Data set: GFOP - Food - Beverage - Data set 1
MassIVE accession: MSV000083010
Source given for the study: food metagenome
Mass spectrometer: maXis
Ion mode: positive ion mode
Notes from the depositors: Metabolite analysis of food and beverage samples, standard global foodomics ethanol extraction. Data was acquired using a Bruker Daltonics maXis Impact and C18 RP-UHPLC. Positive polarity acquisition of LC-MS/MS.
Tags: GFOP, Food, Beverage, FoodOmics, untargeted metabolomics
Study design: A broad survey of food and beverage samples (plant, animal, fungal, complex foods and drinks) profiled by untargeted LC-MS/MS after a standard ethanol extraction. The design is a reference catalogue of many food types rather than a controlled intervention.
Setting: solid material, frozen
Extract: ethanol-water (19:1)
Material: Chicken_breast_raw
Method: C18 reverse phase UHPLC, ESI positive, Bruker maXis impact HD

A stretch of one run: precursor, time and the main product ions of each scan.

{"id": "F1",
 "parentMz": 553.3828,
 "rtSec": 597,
 "peak_list": {"296.2594": 45, "313.2852": 22, "550.6254": 166, "551.3550": 24, "551.6299": 71, "553.3814": 999}}

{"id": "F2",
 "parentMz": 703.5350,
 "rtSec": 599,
 "peak_list": {"125.0963": 13, "133.0885": 14, "184.0730": 112, "227.1299": 28, "228.1265": 16, "397.2225": 16, "417.2477": 14, "512.4104": 14, "513.4044": 15, "619.4218": 32, "619.9262": 16, "620.4206": 19, "682.4986": 14, "699.9581": 40, "700.4621": 50, "700.9812": 22, "701.5086": 75, "703.5327": 999}}

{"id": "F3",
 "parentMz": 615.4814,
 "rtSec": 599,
 "peak_list": {"540.0000": 7, "612.4140": 23, "612.9174": 15, "613.4267": 14, "615.4816": 999}}

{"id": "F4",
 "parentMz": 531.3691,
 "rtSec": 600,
 "peak_list": {"133.0859": 30, "319.1461": 40, "375.2100": 232, "376.2124": 54, "431.2714": 184, "432.2679": 33, "487.3332": 95, "529.4056": 37, "531.3698": 999}}

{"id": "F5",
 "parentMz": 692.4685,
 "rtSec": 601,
 "peak_list": {"133.0901": 30, "184.0712": 27, "251.2386": 20, "336.2239": 33, "359.2586": 163, "360.2627": 22, "553.4647": 24, "689.1030": 29, "689.4542": 56, "689.5246": 26, "690.4645": 40, "690.9515": 32, "692.4686": 999}}

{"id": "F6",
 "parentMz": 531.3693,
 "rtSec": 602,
 "peak_list": {"319.1451": 28, "375.2095": 148, "431.2726": 52, "432.2661": 37, "487.3379": 43, "528.4280": 31, "529.3366": 28, "531.3677": 999}}

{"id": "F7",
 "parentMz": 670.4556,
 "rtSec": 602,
 "peak_list": {"133.0846": 26, "184.0739": 194, "667.4058": 33, "667.4841": 33, "668.4445": 23, "670.4562": 999}}

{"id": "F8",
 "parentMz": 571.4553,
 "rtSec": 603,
 "peak_list": {"87.0467": 7, "184.0730": 15, "361.2161": 8, "568.3818": 17, "568.8992": 10, "569.3925": 11, "569.4536": 10, "571.4549": 999}}

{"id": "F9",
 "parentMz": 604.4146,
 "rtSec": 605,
 "peak_list": {"89.0610": 20, "177.1124": 17, "601.0666": 46, "601.4540": 32, "604.4158": 999}}

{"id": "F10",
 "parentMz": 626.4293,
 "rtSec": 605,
 "peak_list": {"478.9936": 36, "541.0093": 104, "542.0155": 35, "622.0339": 45, "623.0325": 999, "624.0336": 308, "626.4302": 653}}

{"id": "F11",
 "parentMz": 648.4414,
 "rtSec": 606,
 "peak_list": {"284.8139": 20, "337.1064": 32, "497.3834": 38, "645.0970": 52, "645.4361": 34, "646.9244": 23, "648.4446": 999}}

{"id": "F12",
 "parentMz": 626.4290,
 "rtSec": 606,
 "peak_list": {"478.9976": 34, "541.0048": 87, "559.0139": 31, "622.0291": 45, "623.0328": 999, "624.0345": 259, "626.4271": 625}}

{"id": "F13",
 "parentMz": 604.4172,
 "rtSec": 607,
 "peak_list": {"133.0898": 25, "453.3524": 37, "601.0535": 28, "601.4135": 22, "601.4596": 32, "604.4145": 999}}

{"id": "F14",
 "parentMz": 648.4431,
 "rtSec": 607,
 "peak_list": {"264.2734": 27, "337.1026": 33, "645.0989": 44, "645.4387": 67, "645.7550": 28, "646.4276": 29, "646.9197": 25, "648.4421": 999}}

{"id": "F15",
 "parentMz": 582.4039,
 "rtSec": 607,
 "peak_list": {"89.0590": 29, "558.0187": 24, "579.3531": 26, "580.4287": 26, "582.4024": 999}}

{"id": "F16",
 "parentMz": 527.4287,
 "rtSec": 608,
 "peak_list": {"387.2884": 15, "527.4277": 999}}

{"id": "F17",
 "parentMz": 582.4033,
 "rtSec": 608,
 "peak_list": {"579.3406": 26, "579.4249": 27, "580.3672": 26, "582.4042": 999}}

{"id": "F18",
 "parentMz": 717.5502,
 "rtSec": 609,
 "peak_list": {"184.0736": 35, "337.2762": 24, "359.2558": 24, "538.5114": 15, "714.4827": 93, "714.9824": 59, "715.4963": 53, "717.5492": 999}}

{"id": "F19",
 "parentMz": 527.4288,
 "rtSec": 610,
 "peak_list": {"190.9013": 10, "367.3339": 26, "525.3716": 15, "525.4120": 38, "527.4288": 999}}

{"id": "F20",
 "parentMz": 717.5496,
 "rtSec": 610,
 "peak_list": {"89.0598": 14, "184.0711": 38, "282.2822": 20, "337.2729": 17, "359.2593": 54, "553.3837": 30, "714.4821": 67, "714.9727": 28, "715.5044": 45, "717.5503": 999}}

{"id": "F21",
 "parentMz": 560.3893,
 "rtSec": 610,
 "peak_list": {"133.0862": 39, "560.3923": 999}}

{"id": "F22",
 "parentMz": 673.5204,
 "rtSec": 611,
 "peak_list": {"184.0730": 293, "185.0734": 21, "335.2580": 27, "670.4555": 159, "670.9572": 96, "671.4040": 16, "671.4606": 47, "671.9589": 36, "673.5229": 999}}

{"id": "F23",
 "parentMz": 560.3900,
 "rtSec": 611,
 "peak_list": {"347.2044": 30, "557.4539": 35, "560.3897": 999}}

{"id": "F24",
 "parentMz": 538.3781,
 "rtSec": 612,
 "peak_list": {"184.0730": 58, "203.0515": 113, "282.2744": 113, "299.3092": 66, "318.8027": 46, "336.8042": 60, "408.7849": 56, "536.6172": 49, "538.3760": 999}}

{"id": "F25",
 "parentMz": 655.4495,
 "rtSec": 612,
 "peak_list": {"89.0613": 31, "133.0871": 33, "653.4999": 31, "655.4504": 999}}

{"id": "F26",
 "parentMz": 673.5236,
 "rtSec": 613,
 "peak_list": {"184.0745": 336, "185.0780": 20, "670.4543": 71, "670.9543": 29, "671.4553": 52, "671.5027": 89, "673.5255": 999}}

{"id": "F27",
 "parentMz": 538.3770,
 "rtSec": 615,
 "peak_list": {"203.0515": 59, "281.2927": 62, "282.2823": 73, "318.7915": 62, "336.7958": 49, "381.7997": 42, "408.7899": 42, "426.7992": 108, "535.4044": 82, "536.4018": 46, "538.3766": 999}}

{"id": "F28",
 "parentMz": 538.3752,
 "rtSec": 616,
 "peak_list": {"203.0526": 124, "282.2812": 120, "318.7896": 55, "336.8080": 58, "381.8005": 57, "408.7844": 53, "426.8017": 76, "535.3187": 42, "536.3967": 45, "538.3778": 999}}

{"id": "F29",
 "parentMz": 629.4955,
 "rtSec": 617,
 "peak_list": {"626.4227": 123, "626.9290": 88, "627.4282": 62, "627.4882": 27, "627.9152": 22, "629.4961": 999}}

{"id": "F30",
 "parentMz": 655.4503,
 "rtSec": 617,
 "peak_list": {"653.4772": 38, "655.4510": 999}}
